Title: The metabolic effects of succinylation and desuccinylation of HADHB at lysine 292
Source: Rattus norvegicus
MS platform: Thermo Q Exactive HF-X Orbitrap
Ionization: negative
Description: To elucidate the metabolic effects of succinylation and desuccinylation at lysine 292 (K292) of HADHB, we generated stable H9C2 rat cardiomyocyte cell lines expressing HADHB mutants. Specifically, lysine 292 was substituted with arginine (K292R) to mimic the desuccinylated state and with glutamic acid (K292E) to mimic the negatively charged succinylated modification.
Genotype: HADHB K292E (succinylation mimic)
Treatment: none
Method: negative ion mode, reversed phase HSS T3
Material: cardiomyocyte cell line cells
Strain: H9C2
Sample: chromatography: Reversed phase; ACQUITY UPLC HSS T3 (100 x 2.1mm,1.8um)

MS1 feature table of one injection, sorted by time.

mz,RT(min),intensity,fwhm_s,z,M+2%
307.2635,8.08,5.8e6,5,1,-
205.0728,8.08,2.5e6,9,-,-
293.2479,8.08,1.5e6,7,-,-
106.0464,8.08,1.3e6,9,-,-
200.0931,8.08,1.3e6,14,-,-
148.0509,8.08,1.1e6,10,-,-
460.3436,8.08,7.1e5,8,-,-
110.0348,8.08,5.2e5,12,-,-
96.9589,8.08,5.0e5,12,-,-
301.2377,8.10,7.4e5,10,-,-
311.2937,8.11,2.1e6,8,-,-
649.3838,8.11,7.4e5,5,-,-
103.0025,8.11,5.7e5,7,-,-
406.2666,8.11,4.6e5,6,-,-
119.0338,8.12,5.7e6,5,-,-
92.0242,8.12,5.6e6,3,-,-
157.0511,8.12,5.2e6,3,1,-
116.0241,8.12,5.0e6,5,-,-
84.0081,8.12,4.5e6,3,-,-
172.0618,8.12,4.5e6,3,1,-
89.0234,8.12,4.2e6,12,-,-
118.0397,8.12,4.2e6,6,-,-
186.0773,8.12,3.5e6,9,-,-
132.0555,8.12,3.4e6,10,-,-
121.0506,8.12,3.3e6,5,-,-
421.3686,8.12,3.3e6,5,1,-
117.0188,8.12,3.2e6,5,-,-
91.0292,8.12,2.7e6,4,-,-
93.0081,8.12,2.7e6,4,-,-
108.0192,8.12,2.6e6,4,-,-
135.0299,8.12,2.3e6,3,-,-
283.2653,8.12,2.3e6,6,-,-
158.0459,8.12,2.2e6,4,-,-
198.0775,8.12,2.1e6,12,-,-
104.0243,8.12,2.1e6,5,-,-
225.0887,8.12,2.1e6,11,-,-
255.2010,8.12,2.0e6,12,-,-
255.2649,8.12,1.9e6,9,-,-
163.0616,8.12,1.8e6,14,-,-
112.0505,8.12,1.7e6,4,-,-
155.0351,8.12,1.6e6,4,-,-
122.0347,8.12,1.5e6,6,-,-
143.0348,8.12,1.5e6,3,-,-
210.0776,8.12,1.4e6,11,-,-
94.0035,8.12,1.4e6,3,-,-
89.0135,8.12,1.3e6,8,-,-
101.0232,8.12,1.3e6,3,-,-
106.0484,8.12,1.2e6,12,-,-
120.0192,8.12,1.2e6,8,-,-
171.1378,8.12,1.1e6,7,-,-
171.1015,8.12,1.0e6,7,-,-
138.0189,8.12,9.9e5,5,-,-
105.0445,8.12,9.7e5,19,-,-
183.0665,8.12,9.5e5,14,-,-
115.0390,8.12,9.0e5,6,-,-
169.0507,8.12,8.9e5,8,-,-
179.0559,8.12,8.9e5,10,-,-
159.0301,8.12,8.5e5,17,-,-
134.0462,8.12,8.3e5,26,-,-
149.0460,8.12,8.3e5,11,-,-
96.0081,8.12,8.2e5,7,-,-
147.0296,8.12,8.1e5,7,-,-
148.0616,8.12,8.0e5,17,-,-
132.0191,8.12,7.5e5,9,-,-
129.0184,8.12,7.4e5,14,-,-
95.0240,8.12,7.1e5,12,-,-
255.1922,8.12,7.1e5,10,-,-
99.0189,8.12,6.8e5,8,-,-
146.0467,8.12,6.6e5,5,-,-
367.3211,8.12,5.1e5,8,-,-
99.0077,8.12,5.0e5,11,-,-
123.0554,8.12,4.9e5,11,-,-
174.0404,8.12,4.6e5,8,-,-
241.2165,8.12,4.5e5,8,-,-
353.3048,8.12,4.4e5,6,-,-
196.0617,8.14,1.1e6,8,-,-
199.0727,8.14,9.4e5,17,-,-
182.0458,8.14,9.2e5,11,-,-
384.2951,8.14,7.1e5,4,-,-
659.4477,8.14,6.3e5,5,-,-
223.0726,8.14,6.1e5,13,-,-
142.0403,8.14,5.9e5,12,-,-
214.0726,8.14,5.8e5,12,-,-
351.2672,8.14,5.2e5,3,-,-
418.2766,8.14,5.2e5,3,-,-
190.0724,8.14,4.7e5,7,-,-
238.0837,8.14,4.4e5,12,-,-
227.2008,8.14,4.3e5,5,-,-
257.2379,8.15,5.4e6,12,1,-
420.2240,8.15,2.1e6,11,1,-
795.5108,8.15,2.0e6,18,1,-
400.2500,8.15,1.2e6,5,-,-
457.3453,8.15,7.1e5,3,-,-
355.1577,8.15,6.7e5,4,-,-
291.2097,8.15,5.8e5,4,-,-
87.0023,8.15,5.6e5,5,-,-
337.3111,8.15,5.3e5,13,-,-
347.2251,8.15,4.6e5,25,-,-
484.2747,8.15,4.3e5,17,-,-
793.5015,8.16,1.1e6,9,-,-
769.4996,8.16,9.4e5,21,1,-
817.5026,8.16,8.1e5,7,-,-
510.2912,8.16,7.1e5,17,-,-
675.4022,8.16,5.1e5,4,-,-
108.0193,8.17,1.4e6,3,-,-
211.0729,8.17,1.2e6,13,-,-
160.0618,8.17,1.1e6,14,-,-
108.0385,8.17,9.5e5,8,-,-
187.0731,8.17,6.5e5,5,-,-
264.0998,8.17,6.5e5,14,-,-
150.0297,8.17,6.3e5,12,-,-
188.0566,8.17,5.2e5,12,-,-
278.1156,8.17,5.0e5,11,-,-
133.0395,8.17,4.5e5,8,-,-
174.0219,8.17,4.4e5,15,-,-
134.0714,8.17,4.4e5,11,-,-
312.2721,8.19,7.7e5,5,-,-
788.5235,8.19,7.2e5,14,1,-
822.5316,8.19,6.7e5,18,-,-
279.2685,8.19,5.5e5,5,-,-
613.5437,8.20,2.4e6,3,-,-
790.5362,8.20,1.3e6,19,-,-
727.5431,8.20,5.6e5,14,-,-
734.5135,8.20,5.0e5,18,-,-
464.3133,8.21,2.4e6,18,-,-
674.5080,8.22,4.2e5,14,-,-
307.2996,8.24,3.7e6,4,1,-
639.5569,8.24,3.4e6,5,1,-
700.5280,8.24,2.2e6,13,1,-
339.2885,8.24,1.6e6,5,-,-
767.5502,8.24,1.0e6,15,-,-
725.5259,8.24,9.7e5,17,-,-
419.3287,8.24,8.3e5,5,-,-
416.2847,8.24,5.8e5,5,-,-
765.5304,8.24,5.1e5,9,-,-
281.2842,8.24,5.0e5,6,-,-
305.2851,8.24,4.8e5,4,-,-
335.2260,8.24,4.8e5,13,-,-
702.5464,8.24,4.6e5,5,-,-
281.2111,8.24,4.6e5,5,-,-
774.5457,8.25,4.4e6,24,-,-
720.4951,8.25,3.8e6,18,1,-
772.5246,8.25,3.7e6,19,-,-
627.5574,8.25,3.3e6,4,1,-
776.5529,8.25,2.3e6,20,1,-
742.5391,8.25,2.2e6,15,1,-
716.5247,8.25,1.6e6,16,1,-
726.5443,8.25,1.4e6,13,-,-
736.5312,8.25,1.2e6,18,1,-
768.5530,8.25,9.1e5,11,-,-
762.5150,8.25,8.0e5,12,1,-
744.5546,8.25,7.9e5,14,-,-
480.3100,8.25,5.8e5,18,-,-
698.5158,8.25,5.2e5,15,1,-
387.2675,8.25,4.8e5,4,-,-
83.1697,8.25,4.4e5,15,-,-
764.5160,8.26,8.9e5,26,-,-
760.5304,8.26,7.2e5,14,-,-
703.2172,8.27,3.0e6,4,-,-
372.2756,8.27,1.9e6,12,1,-
705.2223,8.27,1.4e6,3,1,-
107.0432,8.29,5.6e6,3,-,-
119.0337,8.29,4.9e6,3,-,-
130.0400,8.29,3.0e6,3,-,-
84.0079,8.29,2.9e6,3,-,-
133.0508,8.29,2.6e6,3,-,-
157.0512,8.29,2.2e6,3,-,-
92.0242,8.29,2.0e6,4,-,-
509.4570,8.29,1.6e6,10,1,-
116.0241,8.29,1.6e6,4,-,-
333.2783,8.29,1.5e6,5,1,-
108.0194,8.29,1.1e6,3,-,-
341.3067,8.29,8.4e5,5,-,-
727.2702,8.29,5.2e5,5,-,-
382.3336,8.29,5.0e5,4,-,-
427.2985,8.30,4.3e6,6,1,7
296.2584,8.30,1.4e6,3,1,-
353.3043,8.31,7.1e5,5,-,-
338.2512,8.33,2.3e6,5,1,-
147.0838,8.33,9.1e5,5,-,-
425.2013,8.34,1.6e6,5,1,20
307.2640,8.34,1.1e6,6,1,-
600.5097,8.36,1.2e6,11,1,-
679.5053,8.36,5.6e5,15,1,34
867.1841,8.36,4.5e5,11,1,91
570.4673,8.38,2.3e6,8,1,42
359.2939,8.38,6.4e5,4,-,-
430.3315,8.38,5.0e5,5,-,-
300.2355,8.39,6.8e5,6,-,-
365.3040,8.40,8.8e5,6,1,-
594.5097,8.40,5.3e5,7,-,-
478.3215,8.40,4.6e5,18,-,-
167.0369,8.42,1.1e6,5,-,-
166.0395,8.42,9.5e5,5,-,-
646.1275,8.42,8.8e5,4,-,-
225.0617,8.42,6.1e5,5,-,-
310.2754,8.42,4.4e5,4,-,-
703.2263,8.42,4.4e5,6,-,-
534.4896,8.42,4.3e5,6,-,-
314.0775,8.43,5.5e6,5,-,-
